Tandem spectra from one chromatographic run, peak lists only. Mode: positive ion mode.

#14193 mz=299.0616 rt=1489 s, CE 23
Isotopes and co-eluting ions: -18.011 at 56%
202.0480[679]
225.1266[999]
290.3358[690]

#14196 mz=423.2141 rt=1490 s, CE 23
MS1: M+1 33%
52.0280[64]
74.9780[67]
87.9160[67]
94.9432[71]
96.9094[72]
105.1169[79]
125.1278[62]
423.2139[999]

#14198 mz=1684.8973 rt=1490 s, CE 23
209.1924[869]
238.4810[874]
322.8741[999]
341.8336[840]
550.0964[842]
596.0295[908]
1530.2552[969]

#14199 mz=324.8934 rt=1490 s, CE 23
91.1209[886]
127.0589[836]
256.9038[972]
296.0258[999]

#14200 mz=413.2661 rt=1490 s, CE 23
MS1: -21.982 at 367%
72.0830[427]
79.9378[475]
136.1015[438]
140.8576[381]
146.8644[379]
239.1561[557]
346.0764[445]
413.2647[999]

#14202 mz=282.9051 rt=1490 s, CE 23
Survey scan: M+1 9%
50.9452[790]
126.0024[999]
154.9659[898]
210.8952[880]
260.1270[944]

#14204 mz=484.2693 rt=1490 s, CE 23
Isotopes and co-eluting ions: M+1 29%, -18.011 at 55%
66.0449[422]
101.1115[425]
156.1198[471]
484.2751[999]

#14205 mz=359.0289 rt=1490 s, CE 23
51.8506[825]
54.8873[754]
58.1226[714]
84.5366[999]
132.7313[684]
189.6334[759]
300.3821[740]

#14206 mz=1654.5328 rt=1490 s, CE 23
179.5887[922]
206.0116[959]
210.3907[973]
253.2560[999]
403.6172[928]
698.0602[947]
925.1936[993]

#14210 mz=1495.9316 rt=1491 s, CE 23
157.1317[813]
158.1308[825]
176.8054[740]
185.1848[761]
228.8549[796]
411.4883[778]
852.3049[791]
898.5107[999]
1007.2079[800]

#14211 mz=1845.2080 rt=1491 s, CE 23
175.6692[762]
192.9043[749]
200.5715[708]
255.8373[779]
262.3488[750]
275.3575[746]
281.4326[848]
290.7729[704]
323.9528[730]
668.4366[999]
726.7896[865]
1150.5724[861]
1602.9209[825]

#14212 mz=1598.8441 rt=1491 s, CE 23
196.2482[849]
200.2374[938]
217.9540[703]
238.6671[814]
320.7062[999]
337.6406[931]
343.3096[856]
372.1899[940]
870.3334[881]

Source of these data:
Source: Homo sapiens
Mass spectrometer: Thermo Orbitrap Exploris 240
Time: 48 hours post infection
Material: cultured fibroblast cells
Treatment: mock infection
Strain: HFF-hTERT fibroblasts
Sample: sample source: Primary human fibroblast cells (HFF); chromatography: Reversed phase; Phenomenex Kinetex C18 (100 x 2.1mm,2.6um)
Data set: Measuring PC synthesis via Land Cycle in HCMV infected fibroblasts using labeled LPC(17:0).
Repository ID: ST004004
